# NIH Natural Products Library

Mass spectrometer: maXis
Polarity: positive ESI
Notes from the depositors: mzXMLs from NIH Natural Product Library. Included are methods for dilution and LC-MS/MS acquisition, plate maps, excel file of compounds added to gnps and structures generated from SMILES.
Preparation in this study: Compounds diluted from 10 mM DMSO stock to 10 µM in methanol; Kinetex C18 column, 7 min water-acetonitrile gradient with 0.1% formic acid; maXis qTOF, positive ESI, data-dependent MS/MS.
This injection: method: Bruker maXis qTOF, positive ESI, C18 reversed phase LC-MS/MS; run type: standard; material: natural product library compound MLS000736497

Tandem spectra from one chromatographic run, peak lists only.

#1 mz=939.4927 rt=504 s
strong (>30%): 219.1740 661.4061
medium (5-30%): 301.1745 662.4100 640.4275 631.3970 937.5822 220.1766 583.3628 527.2977 639.4191 632.3968 205.1340 217.1033 365.1948 937.6304 528.3017

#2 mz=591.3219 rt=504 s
strong (>30%): 479.2578 213.0767 589.4246 193.0470 535.3221 195.0632 211.0579 151.0397 480.2691
medium (5-30%): 481.2713 147.0448 167.0725 165.0530 589.3807 149.0599 214.0832 536.3122 212.1042 208.1004 420.2436 266.7796 531.3704 367.1348 427.2858 481.3450 163.1116 194.0555 153.0666

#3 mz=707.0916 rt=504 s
strong (>30%): 225.0396 359.0342 704.5362 324.0068 705.5029 512.2537 283.0485 341.0377 279.1846 355.0824 300.8439 357.0790 442.3155 581.0172 632.7974
medium (5-30%): 265.9611 309.2797 581.4586 676.4119 661.4462 267.0006 591.3903 692.5834 301.0649 356.0791 382.4310 445.3845 549.8118

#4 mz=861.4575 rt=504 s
strong (>30%): 527.3005 471.2393 415.1724 163.1117 528.2939 858.5256 321.1321 859.5424 314.1737
medium (5-30%): 107.0508 416.1773 688.3989 219.1733 563.2315 149.0580 628.3693 800.5132 605.3279 332.1876 303.1239 675.3481 360.1771 159.0794 309.1380 378.1920 738.5020 361.1728 323.1820

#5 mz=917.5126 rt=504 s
strong (>30%): 471.2364 415.1738 527.2978
medium (5-30%): 731.4095 472.2382 416.1793 581.2369 789.9913 267.1207 163.1117 563.2292 528.3055 619.2905 219.1735 473.2457 675.3546 164.1166 150.0678 149.0589 564.2320 582.2334 204.1120 309.1277 855.6055 583.3641 791.0104 900.5854 371.7613

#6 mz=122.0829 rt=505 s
strong (>30%): 106.0633 107.0723
medium (5-30%): 120.0788 105.0599

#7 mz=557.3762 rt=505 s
strong (>30%): 554.5549 557.3763 555.4819 449.2900 129.9906 554.3794 479.7701 555.3320 428.2078 471.8651 555.3694 195.0846 554.8734 554.6380 176.1600 135.0071 302.1881 337.1553 554.3428 474.3393 251.0867 369.6998 212.0752 361.2500 545.1320 206.1557 291.8784 157.1012

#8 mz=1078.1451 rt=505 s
strong (>30%): 939.5945 940.5964 357.0706 356.0697 375.1021 372.0978 284.9991 429.0973 941.5887 301.0560 281.0598 355.0629 149.0480 286.9962 286.0109 373.0949 430.0836 942.5880 342.0240 361.0280 372.1566 1025.5151
medium (5-30%): 150.0629 371.0939 245.9695 213.0763 219.1809 675.4702

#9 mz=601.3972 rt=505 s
strong (>30%): 599.4333 365.2364 469.1585 377.4580 421.2451 226.9469 527.3716 561.3651 491.9868 115.1027 309.1327 158.9655 599.3944 553.5746 569.4522 164.9878 323.3337 330.2481 422.2505 597.3197 175.0760 329.2363 351.1841 379.2271 413.2357 493.2898 95.0812 276.1584

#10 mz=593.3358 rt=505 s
strong (>30%): 591.3842 481.2751 213.0755 479.2611 421.2546
medium (5-30%): 195.0654 533.3799 149.0608 167.0677 534.3778 482.2830 193.0477 139.0772 183.0649 140.0773 177.0547 184.8826 305.1724 535.3270 422.2549 309.1318 477.3033 536.3281 370.1517 229.0730 266.8155 365.1927 590.3810

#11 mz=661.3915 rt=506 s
strong (>30%): 549.3419 599.4360 225.0767 600.4420 437.2134 659.4595 269.1487 179.0730 151.0749 601.4355 213.0793 318.8834 658.4119
medium (5-30%): 659.1589 577.4440 551.3324 311.3062 659.5179 550.3375 134.9310 161.0596 386.2250 153.0889 226.0751 659.5627 419.1861 481.4938 581.0848

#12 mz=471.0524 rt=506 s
strong (>30%): 469.3873 172.1153 116.0519
medium (5-30%): 286.0349 197.9078 174.1216 442.4498 286.1576 292.3174 184.8877 285.0276 117.0582 212.1855 129.9884 271.0549 417.1166 173.1184 118.0484 174.2109 264.0369 469.2710 268.0942
weak (<5%): 186.0388 270.0140 190.0421 287.0302 468.0689 116.0270

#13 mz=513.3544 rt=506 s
strong (>30%): 175.9637 184.8843 172.1144 509.6945 110.0418 382.7350 116.0484 107.9692 208.8879 346.1344 208.0862 494.1657 511.8074 511.3968 297.1449 295.7708 310.1100 441.2993 141.9599 421.1052 494.4932 177.0434 243.9330 336.8012 435.9062 149.0568 431.2899 487.3280

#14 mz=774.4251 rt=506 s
strong (>30%): 772.4894 288.1576 334.1638 714.4935 277.1039 306.1658 260.1613 316.1553 226.9449 771.5860 231.1031 256.1769 295.1165 715.4962 606.3302 586.2966 233.1482 712.4707
medium (5-30%): 477.3181 374.1562 259.0901 270.1497 542.3583 543.3404 249.1142 482.3047 490.2427 304.1496

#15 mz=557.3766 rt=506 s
strong (>30%): 419.1472 554.3667 554.8732 289.1041 343.1787 216.9224 465.7296 449.2930 176.1073 129.9884 306.1694 555.3597 135.1044 553.9028 226.9575 320.0501 555.4167 493.3775 422.3271 240.9119 189.1817 521.4929 529.2016 554.2682 107.9724 555.8624 449.3542 518.3574

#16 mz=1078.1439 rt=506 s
strong (>30%): 356.0699 216.9224 301.0560 358.0779 939.6000 940.5937 609.9003 286.0206 283.0325 158.9627 282.0418 498.9107 411.2964 225.0487 259.9236 281.0500 201.0982 227.0255 253.1693 282.1187 355.0700 308.9265 122.0958 289.0026 342.0297 437.8987 929.1798 361.0347

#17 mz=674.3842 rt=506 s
strong (>30%): 335.2230 294.1322 421.2544 392.2837 248.1256 391.2790 417.3016 305.1698 672.4550 179.0989 295.1351 641.4075 477.3196 478.3200 107.9662 99.1327 250.1467 256.8717 422.2544 671.4707
medium (5-30%): 153.0533 172.1081 209.1497 361.2261 672.4122 336.2161 221.1192 435.2666

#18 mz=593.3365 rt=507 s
strong (>30%): 213.0753 591.3849 195.0639 533.3804
medium (5-30%): 121.0654 149.0566 421.2527 167.0706 479.2588 481.2768 196.0718 534.3839 177.0601 480.2605 309.1318 139.0723 477.3230 185.0787 150.0623 95.0599 184.8843 214.0754 482.2762 249.1085 151.0724 562.3526 104.9275 497.2141

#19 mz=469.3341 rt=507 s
strong (>30%): 172.1137 116.0522
medium (5-30%): 118.0498 193.1660 230.1496 125.0936 115.9627 150.9640 333.2715 246.1791 267.1114 299.1964 173.1069 466.2237 467.4492 441.3203 355.0587 388.0717 467.3459 166.0094 286.0364 130.9841 227.7947 290.1845 452.7481 317.2154 467.5567 128.1503

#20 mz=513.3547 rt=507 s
strong (>30%): 158.9652 255.1682 175.0314 122.0980 323.1443 175.9489 397.7996 118.0854 348.4152 381.2997 393.1297 116.0527 437.2618 132.9869 511.3885 172.1095 329.9808 489.2894 185.8883 224.2762 244.0573 244.9816 284.3291 429.4939 423.3133 106.9492 266.2762 292.0506

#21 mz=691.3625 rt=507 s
strong (>30%): 251.0899 205.0851
medium (5-30%): 688.4728 325.1631 631.4145 269.1011 689.5076 519.2953 233.0816 177.0915 579.3143 252.0888 223.0967 407.1639 610.4545 187.0752 575.3616 632.4426 279.1658 234.1493 576.3623 206.0816 633.4422 190.0943 297.1277 261.1058 580.3714 464.2229

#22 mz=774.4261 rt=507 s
strong (>30%): 334.1594 277.1084 772.4996 295.1169 712.4705 602.3644 332.1481 714.4910 306.1671 233.1156 243.1395 226.1087 260.1609 296.1235 316.1564 715.4885 249.1054 226.9475 654.4689 396.8159 352.1732 278.1107 491.2477 286.1334 201.1010 657.4238 191.7745 255.1497

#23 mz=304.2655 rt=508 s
strong (>30%): 212.2368 213.2432 121.1105
medium (5-30%): 287.1448 261.2375 198.1455 275.1527 302.1849

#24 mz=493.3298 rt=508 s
strong (>30%): 381.2593 382.2627
medium (5-30%): 269.1339 112.0551 270.2070 271.3204 435.4327 336.7939 337.8026 425.3549 238.0324 399.2497 485.8267 326.8324 271.2515 364.3510 381.3579 491.2933 462.4072 184.8843 379.3746 298.3399 175.1473 184.9682 204.1321 270.3084 352.1024 454.2950

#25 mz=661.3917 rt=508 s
strong (>30%): 549.3403 225.0742 179.0710 550.3410 437.2149 197.0810
medium (5-30%): 377.1895 151.0738 207.0644 601.4384 325.0886 488.3235 490.3208 551.3442 438.2182 489.3129 226.0768 659.3997 265.0649 344.2154 208.0632 177.9077 602.4556 659.4529 224.1427 477.3169 121.0697 165.0492

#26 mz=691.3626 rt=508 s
strong (>30%): 251.0907 205.0863
medium (5-30%): 233.0809 631.4126 223.0946 688.4728 269.1013 187.0740 519.2939 177.0894 252.0946 206.0897 632.4265 689.4900 579.3099 133.1021 325.1624 407.1707 459.2689 520.3051 148.0846 576.3395 307.1521 234.0855 262.1455 279.1574 516.3229
weak (<5%): 161.0603

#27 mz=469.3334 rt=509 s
strong (>30%): 172.1159
medium (5-30%): 116.0536 196.0031 129.9862 296.0379 452.8540 261.0670 118.0507 270.0074 467.3029 259.1733 418.1048 104.1421 458.7853 173.1160 114.0398 200.0638 366.7557 116.9183 203.1353 258.0756 288.0290 346.2714 370.3546 377.2379 403.3919 326.2893 409.2406

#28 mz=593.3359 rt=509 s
strong (>30%): 591.3831 479.2609 533.3810
medium (5-30%): 212.0630 167.0701 420.2420 149.0616 211.0585 481.2624 531.3752 419.2345 151.0422 367.1436 184.8900 480.2614 213.0765 479.3049 195.0659 194.0521 307.1035 371.1594 183.0612 421.2524 532.3996 418.2342 165.0553 534.3770 589.7277

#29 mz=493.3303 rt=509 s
strong (>30%): 381.2596 382.2668
medium (5-30%): 243.1193 424.0343 445.4227 200.2046 217.1041 379.1111 218.0699 224.1272 270.2560 298.3468 425.3612 182.8900 379.2777 405.2126 383.2802 357.6772 255.9221 491.2591 185.9981 380.3521 383.0659 490.3156 246.0230 269.1323 274.7996 417.0394

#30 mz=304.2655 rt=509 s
strong (>30%): 212.2355 302.1226 212.0348 247.1199 211.9942 273.3203 274.1270
medium (5-30%): 212.8092

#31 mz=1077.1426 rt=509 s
strong (>30%): 341.0120 285.0073 359.0305 267.0027 372.1070 281.0467 355.0722 371.1099 119.9612 226.9515 1051.1921 430.0818 265.9599 283.0922 1058.2822 416.9540 361.0466 302.0742 362.9340 373.1077 425.3589 237.1459 268.9947 445.1111 260.1290 301.0632 1064.4480 397.2282

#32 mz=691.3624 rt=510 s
strong (>30%): 251.0911 205.0856 233.0810 269.1012 631.4150
medium (5-30%): 252.0927 187.0756 223.0965 689.4782 325.1635 519.2896 632.4188 270.1050 520.2974 215.0701 159.0813 407.1688 206.0887 234.0834 459.2742 317.1655 189.0883 576.3539 688.4783 579.3113 224.1015 404.2073 161.0942

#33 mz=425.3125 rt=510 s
strong (>30%): 262.0134 155.0875 339.2454 397.1729 385.1489 351.2292 156.9817 159.1158 259.0966 132.9411 151.1915 177.0673 293.9803 288.1473 282.9249 308.7553 375.8980 420.3094 421.9879 299.1587 331.4068 371.1672 194.0161 386.2354 286.6831 357.1430 159.1987 385.1879

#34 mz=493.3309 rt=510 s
strong (>30%): 381.2578 269.1350
medium (5-30%): 382.2613 423.1088 138.1213 423.1906 404.9204 248.0594 301.1999 380.4221 381.7351 491.3033 155.0503 270.0141 491.3342 288.0595 383.2648 413.0015 349.7427 425.3714 349.1884 356.1471 270.2331 382.6923 351.9830

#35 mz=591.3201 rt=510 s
strong (>30%): 479.2578 211.0632 531.3715 480.2615 419.2401 335.2245 279.1550 533.3759 307.1073 391.2893 588.5445 589.4313
medium (5-30%): 481.2714 184.8898 589.7521 533.4221 545.3627 250.0820 299.6855 532.3694 193.0546 236.1939 140.0953 121.0645 214.0770 221.1312 319.2568 321.9007

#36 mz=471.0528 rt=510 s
strong (>30%): 172.1147 116.0540 469.3807
medium (5-30%): 173.1182 117.0544 169.8572 129.9930 208.0812 128.1407 438.2821 469.1806 135.0073 288.0258 248.9221 298.9950 311.2957 118.0486 242.1739 299.0657 255.1428 205.1770 279.0586 268.0262 301.9913 112.0804 469.3209 469.4996 287.0505

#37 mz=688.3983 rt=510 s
strong (>30%): 251.0919 631.4163 269.1019 205.0863 686.4559 187.0751 233.0811 325.1639
medium (5-30%): 519.2902 159.0805 177.0895 632.4243 189.0887 571.3927 234.0788 262.1403 628.4555 215.0713 579.3116 576.3517 516.3257 685.4199 404.2005 463.2268 131.0828 580.3177 270.1066 161.0967

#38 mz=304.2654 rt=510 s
strong (>30%): 212.2370 288.1744 205.0886 134.9957
medium (5-30%): 287.1247 261.1218 277.1602

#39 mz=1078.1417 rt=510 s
strong (>30%): 357.0650 341.0145 355.0744 356.0637 371.1009 158.9643 429.0880 430.0840 301.1446 299.0520 209.0318 288.1541 303.0574 240.1046 429.1683 432.0925 1060.7571 226.9471 241.0850 390.8092 256.3012 285.0512 314.2663 268.0107 270.8748 294.9467 221.0720 323.0657

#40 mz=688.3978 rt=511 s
strong (>30%): 251.0903 205.0852 233.0811 631.4177 269.1013 187.0742
medium (5-30%): 223.0963 519.2917 459.2704 686.4576 177.0902 159.0792 215.0699 347.1468 252.0925 628.4547 571.3884 632.4211 270.1046 325.1605 516.3254 141.0696 579.3085 161.0966 307.1508 290.1363 188.0779 189.0918

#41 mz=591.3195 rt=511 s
strong (>30%): 211.0605 479.2588 419.2349 367.1356 193.0473 531.3615 194.1241 532.3743 589.4268 533.3884 420.2372 391.2812 589.3440 349.2514 526.8415 149.0603
medium (5-30%): 207.1370 285.0090 322.2041 335.2199 476.3112 307.1186 536.3490 95.9214 230.0831 177.0882 421.0152 588.5518

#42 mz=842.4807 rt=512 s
strong (>30%): 318.1695 254.1535 328.1539 774.5063 346.1620 272.1607 610.3999 782.5529 282.1476 300.1621 611.4047 783.5286 347.1642 670.4333 839.5798 691.4342 139.0794 301.2019 839.6979 723.5128 255.1440 273.1502 364.1757 497.3427 237.1060 166.0940 209.1295 587.0147

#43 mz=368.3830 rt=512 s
strong (>30%): 246.0885 95.0502 226.9214 300.1230 363.3108 196.9878 267.0105 299.0552 191.9867 317.2011 324.3171 311.1621 364.7157 129.9952 184.8896 175.9594 143.0146 314.9191

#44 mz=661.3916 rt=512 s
strong (>30%): 225.0757 601.4410 549.3389 161.0590 179.0714 207.0653 489.3149
medium (5-30%): 189.0545 377.1922 437.2128 602.4469 658.4971 226.0776 550.3413 133.0651 659.5077 490.3190 265.0645 197.0793 151.0739 180.0728 243.0847 603.4465 227.0870 551.3445 208.0683 325.0923 163.0762

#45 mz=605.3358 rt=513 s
strong (>30%): 493.2780 225.0748 207.0661 179.0709 494.2766 545.3772 321.1296 151.0763
medium (5-30%): 197.0771 433.2569 121.0645 179.1059 495.2850 152.0794 304.3266 408.3151 603.4269 377.1992 547.3865 434.2831 177.1308 225.1084 381.1594 242.1056 467.8149 153.0597 553.5937 227.0834

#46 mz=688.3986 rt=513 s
strong (>30%): 251.0898 631.4173 308.1479 628.4540 269.0999 205.0845 159.0793 187.0748 234.1486 216.1404 233.0811 177.0910 516.3256 404.2026 244.1311 686.4489 223.0940
medium (5-30%): 290.1359 632.4188 519.2883 459.2688 161.0944 517.3336 576.3597 407.1664 579.3123 685.4256 630.4622

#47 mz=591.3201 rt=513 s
strong (>30%): 531.3635 335.2191 589.4252 419.2328 545.3622 211.0614 420.2452 475.2954 533.3693 588.4582 195.0695 588.8726 213.0793 532.3687 457.3116 547.3743
medium (5-30%): 180.0669 194.0881 360.1542 149.0632 421.1949 209.1065 456.3460 588.4077 588.5391 317.1515 371.1670 161.1329

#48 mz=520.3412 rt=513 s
strong (>30%): 250.1426 191.1036 190.1209 408.2652
medium (5-30%): 517.3661 149.0993 518.3504 209.1214 283.0353 109.8811 279.1402 191.0723 251.1468 297.1482 121.1085 193.1245 222.0731 243.1348 247.2450 250.8851 119.0822 208.1292 265.0241 477.2846 133.0971 208.0345 225.0556 288.1404

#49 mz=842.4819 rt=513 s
strong (>30%): 300.1534 346.1633 782.5444 783.5569 318.1747 498.2820 272.1612 282.1461 722.5246 254.1558 670.4293 273.1534 283.1545 671.4301 672.4070 785.5640 787.5205
medium (5-30%): 610.4214 329.1611 122.1002 611.4111 367.9228 369.6656 274.1830 558.3077 105.0539 251.0869 291.1514

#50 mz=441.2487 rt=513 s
strong (>30%): 139.9704 371.1689 217.1012 254.0567 438.3110 438.2111 314.1603 147.1180 218.9171 373.1634 173.0675 394.1879 201.0587 296.7299 372.1453 357.1353
medium (5-30%): 316.1529 311.2885 114.8637

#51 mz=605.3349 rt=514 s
strong (>30%): 225.0742 493.2766 179.0701 545.3795 207.0642
medium (5-30%): 433.2550 546.3799 161.0600 381.1514 281.1355 489.3225 494.2783 226.0767 189.0549 197.0820 321.1310 151.0752 434.2648 133.0640 208.0683 382.1529 152.0799 263.1312 547.3900 549.3375 331.1868 602.4427
weak (<5%): 495.2791
